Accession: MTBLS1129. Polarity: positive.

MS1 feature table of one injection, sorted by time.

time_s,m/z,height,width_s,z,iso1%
459,229.142,5.0e3,22,-,-
459,247.167,3.6e3,32,-,-
459,472.366,3.3e3,3,-,-
459,460.268,2.8e3,3,1,41
459,174.127,3.7e3,3,-,-
459,751.407,2.6e3,2,-,-
460,387.182,1.5e4,4,1,23
460,369.209,1.2e4,3,1,23
460,437.195,5.8e3,35,-,-
460,142.984,4.0e3,6,-,-
460,280.095,3.4e3,8,-,-
460,762.602,2.7e3,17,-,-
460,375.226,1.1e4,3,-,-
461,281.247,1.3e4,3,-,-
461,832.578,1.2e4,3,-,-
461,802.537,1.0e4,3,1,35
461,360.221,7.1e3,3,-,-
461,344.243,6.9e3,4,1,29
461,376.319,4.2e3,4,-,-
461,796.621,3.3e3,5,1,40
461,259.242,3.0e3,3,-,-
461,303.217,2.9e3,3,-,-
461,334.166,2.9e3,3,-,-
461,614.447,2.8e3,2,1,28
462,325.211,1.7e4,3,1,15
462,753.578,1.3e4,3,1,31
462,727.568,8.1e3,3,1,36
462,768.570,6.2e3,5,-,-
462,834.594,6.0e3,3,-,-
462,393.198,5.9e3,3,1,17
462,639.387,5.6e3,2,1,42
462,833.647,5.2e3,3,-,-
462,824.542,4.8e3,3,1,33
462,835.661,4.6e3,3,-,-
462,341.160,4.5e3,3,-,-
462,707.376,4.3e3,3,-,-
462,776.524,3.9e3,3,1,35
462,461.187,3.7e3,3,-,-
462,362.242,3.7e3,9,-,-
462,794.600,3.7e3,3,1,38
462,335.163,3.7e3,3,1,22
462,798.545,3.6e3,4,-,-
462,876.570,3.4e3,3,1,42
462,365.200,2.6e3,3,-,-
462,802.530,1.0e4,3,1,34
462,850.546,5.4e3,3,1,42
462,182.962,4.2e3,63,-,-
462,414.270,2.8e3,20,-,-
463,546.485,9.2e3,13,1,38
463,357.299,5.6e3,3,-,-
463,339.288,1.1e4,3,-,-
463,457.350,2.6e3,6,1,41
464,429.301,2.6e3,3,-,-
464,383.278,3.8e3,56,-,-
464,415.236,6.6e3,3,1,28
464,353.265,5.1e3,3,-,-
464,229.139,5.0e3,3,-,-
465,762.586,2.6e3,3,-,-
465,400.304,4.2e3,94,-,-
465,768.554,3.1e3,2,-,-
465,399.255,3.1e3,6,-,-
467,217.104,7.1e3,3,-,-
467,383.203,3.7e3,3,-,-
467,510.354,1.1e4,3,1,23
467,125.085,9.8e3,14,-,-
468,210.127,8.9e3,3,1,16
468,559.131,3.6e3,2,1,46
468,281.212,3.1e3,3,-,-
468,165.990,8.4e3,94,-,-
468,445.337,4.7e3,19,-,-
468,104.107,3.7e3,8,-,-
468,560.418,3.0e3,4,1,48
468,552.402,9.4e3,3,1,29
468,574.386,4.2e3,4,1,26
468,584.473,3.5e3,3,1,30
469,331.262,8.6e3,2,1,20
469,387.181,4.1e3,3,1,20
469,375.225,8.7e3,3,1,18
469,340.290,4.8e3,4,-,-
469,236.073,3.5e3,14,-,-
470,379.282,1.9e4,3,1,20
470,357.299,1.8e4,3,1,20
470,265.253,1.3e4,3,1,18
470,441.253,7.7e3,3,1,26
470,540.446,4.3e3,3,1,29
470,536.370,1.4e4,3,-,-
470,558.352,5.1e3,4,-,-
471,578.417,9.8e3,4,1,23
471,496.420,4.3e3,3,-,-
471,501.376,3.2e3,3,1,45
471,351.225,7.6e3,3,1,19
471,494.317,6.8e3,35,-,-
471,280.095,3.8e3,4,-,-
471,600.399,3.1e3,3,-,-
471,289.250,2.6e3,2,-,-
472,91.505,1.2e4,30,-,-
472,802.538,6.3e3,3,-,-
472,345.211,4.9e3,3,-,-
472,709.493,4.3e3,63,-,-
472,457.349,5.9e3,3,1,31
472,438.506,3.0e3,3,1,36
472,452.395,3.0e3,3,-,-
472,69.995,2.9e3,26,-,-
472,371.099,8.1e3,2,1,31
472,355.068,6.4e3,2,1,30
472,100.957,5.3e3,31,-,-
472,383.279,3.7e3,4,-,-
473,98.961,1.4e4,31,-,-
473,575.103,2.7e3,3,1,57
473,708.488,1.2e4,79,-,-
473,484.470,9.3e3,3,1,29
473,369.297,7.7e3,3,1,17
473,391.341,3.5e3,3,-,-
473,100.511,4.6e3,28,-,-
474,167.986,3.2e3,21,-,-
474,190.106,2.6e3,12,-,-
475,111.021,4.9e3,29,-,-
475,145.954,3.9e3,27,-,-
475,515.358,3.0e3,72,-,-
475,406.263,6.4e3,42,1,18
475,473.264,4.3e3,19,-,-
476,99.513,1.1e4,29,-,-
476,143.959,8.7e3,26,-,-
476,217.107,8.3e3,2,-,-
476,140.996,1.3e4,35,-,-
476,433.269,3.4e3,13,-,-
476,147.933,3.3e3,8,-,-
477,142.988,6.0e3,27,-,-
477,337.105,4.6e3,41,-,-
477,328.319,3.4e3,3,-,-
477,361.235,1.7e4,28,-,-
477,229.142,6.7e3,26,-,-
478,217.104,8.4e3,11,-,-
478,284.910,3.4e3,15,-,-
478,184.986,1.7e4,29,-,-
478,489.361,8.0e3,80,-,-
478,186.981,6.4e3,29,-,-
478,560.415,3.5e3,9,-,-
478,604.441,3.1e3,13,-,-
479,516.344,1.3e4,4,1,26
479,472.363,8.1e3,14,-,-
479,538.341,6.9e3,31,-,-
479,428.335,7.9e3,21,-,-
479,383.203,3.7e3,7,-,-
480,533.388,1.2e4,92,-,-
480,384.310,2.9e3,20,-,-
480,280.095,3.8e3,9,-,-
480,100.112,3.0e3,24,-,-
480,284.296,1.2e4,2,-,-
480,312.331,7.4e3,1,-,-
480,393.214,6.4e3,2,-,-
480,280.098,6.1e3,23,-,-
481,333.277,1.7e4,2,-,-
481,377.241,1.6e4,2,1,18
481,520.375,1.5e4,3,1,27
481,389.197,1.4e4,2,-,-
481,789.621,6.5e3,46,-,-
481,542.357,5.4e3,3,1,25
481,391.194,4.8e3,3,-,-
481,220.023,3.5e3,9,-,-
481,371.226,2.9e3,3,-,-
481,762.602,2.7e3,28,-,-
481,360.322,3.4e3,6,-,-
481,218.151,3.4e3,67,-,-
481,722.511,2.9e3,36,-,-
481,746.599,2.8e3,51,-,-
482,422.300,8.4e3,6,1,20
482,406.534,2.7e3,3,-,-
482,422.304,8.6e3,3,1,19
482,236.073,4.5e3,11,-,-
482,329.270,2.9e3,9,2,41
483,560.409,4.4e3,8,1,52
483,236.070,4.1e3,3,-,-
483,460.271,3.1e3,23,-,-
483,516.388,4.2e3,2,-,-
484,498.489,3.7e3,3,1,34
485,564.437,2.9e3,4,-,-
485,421.234,2.7e3,38,-,-
486,199.188,7.3e3,111,-,-
486,846.516,2.7e3,2,-,-
486,466.533,5.6e3,3,1,35
486,626.394,5.0e3,21,-,-
486,850.557,4.5e3,4,-,-
486,766.553,3.1e3,2,-,-
486,867.541,2.8e3,25,1,49
486,794.607,3.0e3,2,-,-
486,540.534,1.5e4,4,1,35
486,236.073,4.9e3,2,-,-
487,678.506,7.0e3,11,1,35
487,184.073,6.3e3,25,-,-
489,361.233,1.3e4,35,-,-
489,339.181,8.8e3,3,1,21
489,774.541,6.7e3,33,1,33
489,796.619,4.1e3,2,1,46
489,765.514,3.6e3,7,-,-
489,798.542,3.4e3,14,-,-
489,339.288,3.2e3,2,-,-
489,638.451,3.1e3,4,-,-
489,625.390,1.7e4,19,-,-
489,380.208,1.4e4,3,1,21
489,834.595,9.7e3,4,-,-
489,265.253,9.0e3,3,1,23
489,768.575,8.7e3,4,-,-
489,794.503,8.6e3,5,1,45
489,538.343,8.3e3,29,-,-
489,699.531,8.0e3,8,-,-
489,835.662,6.0e3,7,-,-
489,850.546,5.6e3,2,-,-
489,790.540,4.6e3,16,-,-
489,713.445,4.4e3,43,-,-
489,236.070,4.4e3,4,-,-
489,147.932,3.9e3,34,-,-
489,327.229,3.6e3,3,-,-
489,876.569,3.5e3,3,1,41
489,896.536,3.1e3,6,1,47
489,158.154,3.0e3,62,-,-
489,878.579,2.8e3,6,1,44
489,818.506,2.6e3,8,1,48
489,854.562,1.6e4,16,1,44
489,820.511,1.1e4,3,1,37
489,846.518,8.3e3,3,1,31
489,301.076,7.3e3,13,1,19
489,582.368,7.1e3,22,-,-
489,217.107,5.8e3,2,-,-
489,870.522,5.3e3,3,1,40
489,824.542,4.7e3,3,1,29
489,872.540,4.5e3,3,1,38
489,740.548,4.4e3,4,-,-
489,791.533,4.4e3,3,1,27
489,766.562,4.2e3,4,-,-
489,863.509,3.4e3,15,-,-
489,837.492,3.4e3,13,1,43
489,860.615,2.9e3,7,1,40
490,702.558,1.6e4,9,-,-
490,872.533,4.4e3,14,1,39
491,516.391,2.8e3,2,-,-
492,731.539,1.6e4,13,-,-
492,280.098,3.4e3,7,-,-
492,681.575,4.3e3,3,1,43
493,383.203,8.7e3,28,-,-
494,194.154,1.5e4,118,-,-
494,732.545,3.7e3,9,-,-
494,651.565,4.6e3,4,1,47
494,496.377,3.5e3,3,-,-
495,339.342,2.8e3,20,-,-
495,719.626,8.4e3,3,1,46
495,357.137,6.7e3,82,-,-
495,820.520,5.3e3,10,-,-
495,384.310,3.0e3,23,-,-
496,217.104,8.1e3,4,-,-
496,460.271,2.8e3,25,1,35
496,512.501,8.2e3,4,1,32
496,229.139,7.7e3,4,-,-
496,889.526,4.9e3,13,-,-
497,614.448,3.6e3,3,2,62
497,147.928,3.2e3,3,-,-
497,399.250,2.8e3,30,-,-
497,354.284,6.2e3,72,-,-
497,592.433,3.6e3,3,2,59
498,494.564,1.5e4,3,1,30
498,336.324,5.0e3,4,1,24
498,768.553,4.9e3,12,-,-
498,568.428,6.5e3,3,1,43
499,516.385,4.3e3,9,-,-
499,445.337,3.8e3,31,-,-
499,171.149,2.6e3,14,-,-
500,217.107,8.4e3,3,-,-
500,428.335,7.2e3,24,-,-
500,548.407,3.5e3,3,2,57
501,472.363,6.3e3,26,-,-
501,526.396,2.7e3,3,2,69
501,236.070,4.5e3,14,1,20
501,236.073,4.5e3,2,-,-
501,913.524,3.0e3,10,-,-
501,568.565,2.9e3,5,1,42
502,748.525,5.5e3,17,-,-
502,610.576,4.7e3,4,1,38
502,425.214,6.1e3,61,-,-
502,341.303,5.1e3,3,1,23
502,312.089,4.0e3,4,1,19
503,516.384,3.9e3,3,-,-
503,355.068,3.1e3,3,1,37
503,218.151,2.8e3,10,-,-
503,633.149,1.0e4,2,1,52
503,371.098,3.3e3,3,1,33
504,770.501,3.5e3,18,-,-
504,749.532,2.6e3,9,-,-
506,299.140,1.1e4,3,-,-
506,584.260,4.4e3,3,-,-
506,585.267,4.9e3,3,1,34
506,607.252,3.8e3,3,1,41
506,236.073,4.4e3,3,-,-
506,820.612,3.5e3,3,1,46
507,247.167,5.8e3,44,-,-
507,516.390,3.8e3,14,-,-
507,190.110,2.6e3,2,-,-
507,776.584,7.4e3,3,1,37
507,284.292,2.7e3,4,-,-
508,149.081,5.1e3,58,-,-
508,732.560,1.5e4,4,1,30
508,406.268,6.1e3,2,-,-
508,737.516,5.5e3,4,1,40
509,567.379,1.8e4,2,1,26
509,790.565,3.1e3,8,-,-
509,693.489,9.7e3,4,1,36
509,415.334,2.9e3,2,1,38
510,593.397,5.9e3,3,1,29
510,209.203,1.5e4,2,-,-
510,284.297,1.3e4,2,1,21
510,280.099,7.2e3,16,-,-
510,366.375,4.9e3,2,-,-
510,316.934,4.8e3,2,-,-
510,167.995,4.0e3,2,-,-
511,649.465,1.9e4,4,1,34
511,261.130,8.5e3,81,-,-
511,406.263,5.9e3,21,-,-
511,515.358,2.6e3,7,-,-
511,522.596,2.0e4,4,1,34
511,685.433,2.0e4,8,1,37
511,427.304,6.6e3,74,-,-
511,628.514,5.5e3,4,1,38
511,471.332,4.3e3,82,-,-
511,607.388,4.0e3,11,1,48
511,584.486,9.2e3,4,1,32
511,229.142,8.5e3,19,-,-
511,230.141,3.3e3,34,-,-
512,473.361,1.6e4,4,1,25
512,540.462,1.1e4,4,1,29
512,512.428,8.5e3,4,1,30
512,665.460,7.1e3,15,-,-
512,441.351,3.9e3,4,-,-
512,397.330,2.7e3,3,1,35
513,236.073,4.5e3,4,-,-
514,511.399,3.0e3,3,-,-
514,467.369,5.1e3,3,-,-
515,423.344,5.2e3,3,1,26
515,371.249,2.8e3,3,-,-
515,638.607,3.9e3,4,1,39
516,149.023,1.4e4,4,-,-
516,429.240,7.6e3,3,1,30
516,121.028,4.3e3,3,-,-
516,167.032,3.5e3,4,-,-
517,744.554,5.6e3,11,1,41
519,401.342,4.3e3,2,1,33
519,889.526,5.2e3,13,1,50
519,766.538,4.9e3,11,1,45
519,236.073,4.1e3,14,-,-
520,220.023,5.5e3,70,-,-
520,872.537,4.0e3,8,1,51
520,820.521,3.2e3,8,-,-
520,248.055,4.0e3,119,-,-
520,158.153,2.7e3,44,-,-
520,459.302,1.0e4,3,1,30
520,403.239,4.5e3,3,1,34
520,504.359,4.9e3,4,1,31
520,481.284,4.5e3,3,1,30
523,621.443,3.5e3,8,-,-
525,217.104,8.1e3,2,-,-
526,550.628,9.2e3,5,1,37
526,321.314,6.1e3,3,1,19
526,229.142,7.8e3,6,-,-
526,270.282,2.7e3,3,-,-
528,166.106,6.4e3,73,-,-
529,229.142,7.5e3,2,-,-
529,164.118,2.8e3,35,-,-
529,230.141,2.9e3,11,-,-
530,149.081,4.6e3,115,-,-
530,217.104,8.9e3,6,-,-
530,105.954,7.3e3,163,-,-
530,313.328,3.2e3,4,-,-
530,190.111,2.6e3,3,-,-
531,312.327,1.5e4,2,-,-
531,766.571,5.9e3,10,-,-
532,441.296,1.0e4,5,1,27
532,419.315,5.2e3,7,1,29
532,767.576,2.7e3,8,-,-
535,560.500,2.0e4,5,1,32
535,217.107,7.4e3,2,-,-
535,733.555,6.6e3,16,-,-
535,236.070,3.0e3,3,-,-
536,806.564,1.5e4,13,1,41
537,755.537,3.4e3,17,-,-
537,732.554,1.7e4,16,-,-
537,754.535,8.6e3,16,-,-
538,229.139,6.1e3,2,-,-
538,664.459,2.8e3,7,-,-
540,332.335,1.2e4,2,-,-
540,310.309,4.7e3,1,-,-
540,132.054,3.6e3,3,-,-
540,264.272,3.1e3,2,-,-
540,133.063,2.9e3,3,-,-
541,217.104,7.8e3,16,-,-
541,149.931,7.1e3,60,-,-
541,147.931,6.8e3,57,-,-
541,166.104,5.3e3,6,-,-
542,229.142,6.5e3,5,-,-
542,199.188,3.6e3,95,-,-
543,166.107,4.7e3,2,-,-
543,236.070,3.2e3,4,-,-
547,270.282,2.9e3,4,-,-
